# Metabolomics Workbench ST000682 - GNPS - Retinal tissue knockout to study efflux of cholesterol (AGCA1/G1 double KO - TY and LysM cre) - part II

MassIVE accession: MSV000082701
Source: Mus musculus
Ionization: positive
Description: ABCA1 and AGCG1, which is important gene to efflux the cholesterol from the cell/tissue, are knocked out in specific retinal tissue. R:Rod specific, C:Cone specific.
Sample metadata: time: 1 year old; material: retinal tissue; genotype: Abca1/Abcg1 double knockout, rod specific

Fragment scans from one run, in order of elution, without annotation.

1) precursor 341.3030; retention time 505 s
55.0573:2 57.0738:2 59.0573:2 59.0665:5 71.0897:3 127.0877:2 135.1182:4 141.1071:2 152.0622:12 153.0644:3 165.0705:7 167.0792:5 168.0561:2 170.0928:2 183.1248:2 192.9815:4 201.0476:3 228.0990:3 233.0361:5 240.1345:2 247.0607:5 251.0685:1 257.0051:10 264.1928:3 285.2828:3 323.2821:2 324.1964:7 341.3050:100

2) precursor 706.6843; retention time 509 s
59.0625:9 262.2609:1 264.2679:3 495.2722:5 551.3267:3 604.6096:2 605.5570:1 607.3945:7 630.6199:24 631.5600:1 644.5989:7 645.5236:1 645.5530:5 645.6026:4 648.5603:1 648.6315:6 663.4536:20 670.6128:100 680.4863:1 680.5103:1 680.5775:5 680.6323:1 680.6641:7 706.6798:41

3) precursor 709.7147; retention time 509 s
88.1118:2 184.0722:2 495.2596:3 551.3284:3 604.6104:2 607.3621:2 607.3917:4 612.6038:2 630.6160:25 644.5838:4 644.6133:2 645.5453:4 645.5908:7 647.5496:2 648.5510:2 648.6166:3 648.6418:2 663.4583:22 670.6090:100 680.4319:2 680.4734:2 680.5533:2 680.5850:3 680.6635:9 706.4525:2 706.5221:3 706.6260:3 706.6789:44

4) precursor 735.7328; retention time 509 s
88.1129:6 184.0723:18 185.0747:3 439.1975:2 495.2657:3 551.3153:2 551.3435:4 605.5457:4 607.3945:4 630.6180:21 644.5976:6 645.5535:6 645.6034:5 648.6134:4 648.6407:2 663.4514:18 670.6107:100 680.5317:2 680.5737:3 680.6760:10 706.5356:4 706.6785:55 709.4249:3 709.6269:2 709.6601:3 709.7063:3 709.7336:4 735.7376:19

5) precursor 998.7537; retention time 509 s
184.0722:25 185.0758:2 495.2848:1 604.6043:1 607.3859:4 612.5945:1 630.6147:9 644.6061:2 645.5359:2 648.6126:2 648.6425:2 663.4508:8 668.4822:1 670.6083:53 680.4861:2 680.5682:3 680.6559:3 680.6866:1 706.5175:2 706.5534:1 706.6865:22 709.4531:1 709.7086:4 735.4531:2 735.5693:54 735.6752:2 735.7314:11 998.7554:100

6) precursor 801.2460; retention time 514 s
59.0627:2 219.1740:4 239.0924:2 299.0613:11 344.9753:1 355.0667:3 359.0279:6 415.0359:3 429.0887:7 503.1072:10 755.7963:1 758.2208:100 758.5659:6 801.2452:11

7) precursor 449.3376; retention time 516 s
59.0631:29 121.0294:1 149.0237:100 167.0340:8 279.1608:7 366.2693:2 391.2837:23 449.3415:9

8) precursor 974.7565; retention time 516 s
184.0732:12 301.1419:1 413.2663:1 691.6409:1 948.7432:11 971.6424:2 974.7556:100

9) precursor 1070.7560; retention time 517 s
184.0738:2 865.7006:1 887.6890:11 1011.6832:18 1048.7782:43 1067.3364:2 1070.7557:100

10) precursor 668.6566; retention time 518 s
60.0469:2 155.1475:1 183.1761:5 261.1320:1 264.2661:2 282.2756:3 297.2846:2 300.2906:6 318.2921:1 327.0575:2 368.3845:2 383.3176:8 410.0376:1 411.3492:20 439.3747:73 467.4076:15 495.4402:9 591.3776:6 632.6199:2 632.6453:3 639.4197:1 650.6490:32 656.3643:2 656.4836:2 656.5189:2 656.5807:58 656.6541:2 668.6485:100

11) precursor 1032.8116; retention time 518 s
184.0724:34 264.2654:1 282.2828:2 300.2858:2 383.3114:2 411.3518:3 439.3775:13 467.4110:3 495.4454:2 632.6359:2 650.6461:12 656.5806:15 668.6509:35 734.5703:75 974.7543:100 1032.8047:36

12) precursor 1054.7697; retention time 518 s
184.0723:10 411.3462:1 439.3814:4 467.4121:1 650.6486:5 656.5798:5 668.6538:12 734.5670:31 974.7578:100 996.7419:1 1032.8015:28 1054.7809:46

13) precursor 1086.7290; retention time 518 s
184.0724:3 439.3789:3 650.6473:3 656.5815:4 668.6566:8 734.5632:19 871.7143:3 974.7568:71 995.6962:1 995.7375:1 996.7319:1 996.7736:1 1027.6580:7 1032.6752:1 1032.8107:15 1038.7119:1 1054.6588:2 1054.7798:70 1071.7653:1 1074.8010:1 1075.7892:3 1076.7635:1 1076.8070:1 1086.7290:100

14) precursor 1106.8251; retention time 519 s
184.0731:3 974.7516:4 1027.6578:1 1032.8102:1 1048.7714:100 1054.7772:4 1086.7310:10 1106.8267:39

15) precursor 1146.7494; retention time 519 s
184.0721:2 1048.7737:100 1050.7902:1 1076.8015:2 1077.7932:24 1086.7301:1 1106.8301:9 1135.7004:3 1135.7587:1 1135.8597:11 1146.7408:44

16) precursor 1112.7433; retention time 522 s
891.7206:1 913.7036:17 1025.7769:2 1037.6992:23 1053.6642:9 1096.7709:100 1097.7766:2 1112.7439:84

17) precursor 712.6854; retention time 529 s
280.3026:1 292.2967:7 341.3065:1 369.3485:1 389.2949:1 409.3190:1 579.5631:1 612.5980:6 633.5847:4 633.6066:2 645.4776:2 647.5543:100 651.5812:1 658.6441:17 659.5740:2 664.6572:4 665.4638:1 665.6435:1 668.5594:2 668.6201:2 668.6894:2 676.6443:6 676.6960:2 682.5880:6 682.6612:11 682.6918:3 694.6428:1 694.6746:2

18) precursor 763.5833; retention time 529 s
59.0618:3 184.0735:19 185.0755:4 197.0792:7 292.2994:5 383.3124:3 612.5972:6 647.5562:100 658.6487:17 659.6122:3 664.6599:5 665.4645:6 668.6283:3 676.6415:6 676.6658:6 682.5945:6 682.6226:4 682.6577:10 682.6990:3 712.6800:12 712.7130:5 727.4575:5 727.4848:12 727.5594:31 727.6133:6 727.6743:9 727.7332:3 763.5927:100

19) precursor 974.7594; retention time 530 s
184.0722:16 602.5216:1 612.5899:2 633.5799:1 647.5554:18 658.6436:3 668.6422:1 676.6653:1 682.5928:1 682.6509:1 694.6747:1 712.6863:3 725.4868:1 726.5115:1 727.4739:2 727.5058:1 727.5616:6 727.6046:1 727.6590:1 727.6996:2 763.5980:31 763.7308:1 763.7817:1 785.3919:1 785.6030:20 785.7136:1 785.7997:1 974.7573:100

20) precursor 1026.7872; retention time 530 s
184.0728:14 647.5566:7 658.6503:1 682.6226:1 712.6809:1 727.4727:1 727.5701:3 727.6451:1 763.5887:12 785.5988:3 785.6321:2 785.7355:1 974.7556:57 1026.7838:100

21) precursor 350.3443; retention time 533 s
71.0643:2 84.0778:1 86.1062:1 88.1104:3 102.1236:10 112.0775:4 130.0862:6 130.1591:100 130.8608:2 149.0225:23 154.1194:7 173.1164:32 223.1118:2 264.0042:7 279.1811:11 289.2122:12 307.2050:12 307.2248:10 324.2047:12 324.2191:15 324.2382:30 324.3217:59 324.3444:16 350.3393:97

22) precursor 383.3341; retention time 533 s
59.0604:3 81.0716:3 127.0834:2 130.1561:10 133.1002:3 135.1211:2 149.0273:3 151.0995:3 173.0827:3 173.1167:3 231.1650:2 235.1585:2 241.1087:2 289.2000:13 301.1400:100 301.2132:3 307.1944:5 324.1409:7 324.1734:3 324.2281:15 324.2524:8 324.3010:5 324.3222:24 350.1960:3 350.2135:4 350.2343:4 350.3376:76 350.3623:14

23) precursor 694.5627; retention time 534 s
253.2533:1 264.2670:2 301.1412:7 407.2588:2 413.2656:24 579.5349:100 614.6169:1 632.6351:11 650.4707:2 650.6450:3 672.6257:36 691.4210:6 691.6503:1

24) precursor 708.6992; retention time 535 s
59.0630:7 253.2595:1 407.2576:2 413.2601:2 413.2818:1 429.2990:1 579.5333:100 601.5140:17 632.6099:2 632.6400:2 650.6269:1 659.6288:1 672.6302:10 691.4249:2 694.5382:19 694.6741:1 697.2698:1 699.4917:69 699.6026:25 708.6973:32

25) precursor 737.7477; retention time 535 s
59.0637:2 88.1130:4 184.0731:2 413.2667:2 450.2926:2 579.5347:100 601.5105:21 632.6337:7 672.6346:13 691.4220:3 691.6896:2 694.5352:13 694.5670:3 699.4939:81 699.5959:21 699.6542:8 702.5492:3 702.5735:3 702.6009:3 708.4150:9 708.4436:3 708.5201:5 708.6171:9 708.6503:3 708.6964:75 720.5191:5 720.5737:10 737.7416:21

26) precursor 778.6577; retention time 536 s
59.0640:1 116.1399:1 135.0813:2 149.0233:100 167.0311:10 191.0723:1 209.0837:1 237.0419:1 255.0512:3 271.0535:4 279.1563:9 391.2851:43 415.2053:4 415.2771:6 415.3047:2 479.3010:2 491.3435:7 637.5481:3 731.5847:2 743.5922:4 743.6282:7 743.6635:5 760.7090:1 761.5090:2 761.6193:4 761.6531:4 778.6655:16

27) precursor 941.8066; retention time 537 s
184.0728:32 525.4373:2 651.5345:25 685.5672:3 734.5607:6 743.6216:4 778.6525:2 778.6777:3 786.1176:2 788.4540:4 788.6175:100 792.4684:2 792.5081:3 792.5557:19 792.6171:5 870.4279:4 870.6414:2 870.6930:11 875.2559:5 875.2883:4 875.6548:32 875.7254:4 875.7516:3 875.7885:5 875.8413:3 876.2573:8 876.2954:3 941.7969:92

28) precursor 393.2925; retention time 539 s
57.0726:1 71.0859:1 149.0219:24 150.0240:21 151.0273:11 167.0352:2 168.0378:3 169.0361:2 281.1682:3 301.1406:100 378.2435:1 378.3109:1 393.2894:10

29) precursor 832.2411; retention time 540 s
184.0739:7 239.0952:3 299.0605:5 355.0669:18 359.0280:1 415.0290:1 429.0807:1 429.0995:1 441.2954:2 503.1040:3 577.1335:1 645.4086:1 647.4580:100 709.3834:19 715.6263:1 734.5654:53 750.3956:1 750.4250:1 750.5544:39 750.7221:2 832.2395:77

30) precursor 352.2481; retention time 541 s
59.0621:2 74.0977:55 88.1162:1 149.0011:1 149.0226:100 165.0973:1 167.0397:1 183.9679:3 183.9818:1 207.0980:1 352.2509:6

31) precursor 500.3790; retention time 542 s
59.0538:3 149.0225:5 175.1372:2 219.0573:4 221.1416:1 228.9960:2 233.1740:2 279.0938:14 307.1194:2 321.3004:3 352.2351:3 352.3567:3 363.1689:8 366.1240:2 366.2640:100 366.3690:3 367.2565:2 395.2713:17 412.2836:8 412.3009:11 419.2401:9 475.2802:3 483.3529:3 492.3312:19 492.4002:34 492.4312:8 492.4703:3 500.3833:21

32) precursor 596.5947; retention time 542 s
175.1326:5 251.0537:3 279.1000:5 307.1083:5 312.3303:6 340.3662:2 348.3217:2 352.3481:6 352.3712:3 363.1566:2 363.1742:2 366.2258:2 366.2613:58 371.1794:4 395.2585:10 412.2527:2 412.2915:11 475.2817:2 475.2995:7 483.3539:5 492.2666:6 492.3153:5 492.4024:20 500.2987:3 500.3659:7 500.3894:5 579.6013:3 596.5952:100

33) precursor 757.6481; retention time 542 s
59.0638:10 175.1353:3 279.0896:3 283.2562:6 311.2943:6 312.3261:12 340.3510:6 352.2630:3 352.3528:5 363.1647:2 366.2611:46 366.3347:2 395.2685:8 412.2910:10 475.2971:4 492.4030:14 492.4315:3 500.3376:5 500.3795:8 500.4113:3 561.5671:3 579.5657:10 596.3561:3 596.4934:5 596.5941:100 698.4804:6 699.4916:3 757.6427:31

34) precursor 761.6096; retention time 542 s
146.9840:3 184.0720:87 185.0739:12 279.0901:5 311.2884:7 312.3251:7 340.3615:4 366.2633:34 367.2475:4 395.2646:6 412.2888:5 483.3454:5 492.4058:16 500.2715:3 500.3240:3 500.3849:6 500.4518:3 547.5291:3 579.5682:11 596.4881:4 596.5254:4 596.5968:100 698.4890:5 757.5268:19 757.5665:25 757.6041:4 757.6481:53 757.7020:9

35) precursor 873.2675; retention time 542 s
59.0631:2 184.0721:18 185.0752:2 352.3795:1 366.2660:8 492.4115:2 500.3860:1 574.4836:2 596.5987:21 599.4936:5 599.5167:3 698.4804:2 723.4593:1 723.5030:8 757.4931:2 757.5231:2 757.5565:6 757.6465:18 757.7045:4 758.0488:2 761.4577:4 761.5857:100 761.6831:2 761.7122:3 761.7416:2 782.5739:73 782.6895:4 782.7444:3

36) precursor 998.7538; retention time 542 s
146.9783:1 184.0724:4 366.2609:2 577.5359:1 579.5698:1 596.5978:9 599.5029:2 723.5032:3 757.5460:4 757.5964:1 757.6463:3 761.4601:1 761.5260:1 761.5856:42 761.6814:1 761.7293:1 782.5599:30 782.6935:1 782.7499:2 793.6940:1 815.6691:4 815.7197:1 873.2381:1 873.2734:5 873.6807:1 873.7560:1 939.6807:7 998.7537:100

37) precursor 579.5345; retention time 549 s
301.1405:100 360.3511:34 380.2795:1 429.2354:3 429.3633:2

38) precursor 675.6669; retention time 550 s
95.0857:1 109.1009:1 123.1164:2 263.2728:2 281.2832:7 300.3008:2 359.2112:2 359.3453:3 360.3503:68 361.8826:3 638.5898:13 639.6350:2 640.6255:100 641.6844:18 641.7054:32 641.9067:3 642.0828:34 642.1205:7 642.2867:11 642.4708:71 642.6665:15 642.8699:35 643.0555:2 643.5995:1 644.2928:2 645.0175:2 658.6365:9 675.6636:10

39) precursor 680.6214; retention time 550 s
281.2847:1 360.3513:4 607.3890:1 640.6279:10 645.6434:2 663.4556:2 678.4545:5 680.6188:100

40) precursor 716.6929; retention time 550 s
59.0627:37 581.5444:3 680.6204:73 696.5954:98 716.6926:100

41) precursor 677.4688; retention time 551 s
360.3523:17 361.3559:28 362.3590:19 640.6245:11 641.6321:21 642.6336:100 643.9232:1 644.0948:2 644.2928:6 644.6763:2 660.6462:6

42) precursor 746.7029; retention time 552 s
88.1124:3 89.0715:1 360.3526:9 361.3556:16 362.3587:12 640.6276:5 641.6328:4 642.6354:100

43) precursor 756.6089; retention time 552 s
337.2415:4 355.2510:18 360.3518:2 361.3564:2 362.3579:1 373.2620:4 397.2948:2 415.3028:1 416.3066:1 605.5474:1 635.5162:1 640.6293:4 641.6339:1 642.6335:39 680.6205:2 686.6340:1 696.5845:34 714.5990:1 746.5850:3 746.7173:10 756.6059:100

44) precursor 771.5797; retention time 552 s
337.2415:2 355.2504:21 360.3548:2 370.2263:2 373.2631:5 397.2941:1 415.3002:1 416.3163:1 431.2830:3 635.5184:1 640.6265:4 642.6332:12 696.5826:45 711.5556:5 714.6082:1 746.7222:2 753.5831:1 756.6068:100 756.7390:1 771.5793:25

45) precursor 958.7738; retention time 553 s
301.1404:31 640.6262:1 642.6343:1 680.6204:100 696.5823:4 711.5651:1 756.6061:11 771.5854:6 958.7738:35

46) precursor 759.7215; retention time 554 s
360.3510:18 361.3554:18 640.6301:4 641.6332:100 759.7159:4

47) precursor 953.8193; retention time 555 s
149.0227:8 184.0722:2 205.0859:11 279.1587:40 355.2488:2 360.3515:11 361.3550:4 639.6242:1 640.6276:100 641.6320:84 658.6373:2 675.6631:36 696.5788:1 759.5959:30 759.6714:3 759.7250:15 864.5577:1

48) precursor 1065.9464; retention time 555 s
149.0227:6 167.0347:2 205.0859:3 279.1586:20 360.3493:6 391.2826:34 640.6266:100 641.6368:21 675.6667:30 759.5612:2 759.6027:5 759.6591:3 759.7103:2 759.7622:2 953.5854:5 953.7691:17 953.8278:9 1065.9374:13

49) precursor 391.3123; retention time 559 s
57.0725:2 71.0871:4 113.1327:3 121.0286:2 149.0230:100 167.0336:17 261.1484:1 279.1594:9

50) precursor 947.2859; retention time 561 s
59.0632:3 239.0944:3 299.0604:3 355.0688:9 359.0294:4 429.0876:13 503.1052:1 627.5303:6 680.6210:17 795.6299:1 812.5385:5 812.6208:7 812.6577:7 889.2161:2 906.2584:100 906.5306:1 906.5873:3 906.6776:3 906.7127:2 906.8051:2 947.2856:44

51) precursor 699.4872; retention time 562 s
197.0797:2 253.2524:1 429.2342:1 429.3083:1 579.5352:15 601.5156:22 682.4801:1 699.4916:100
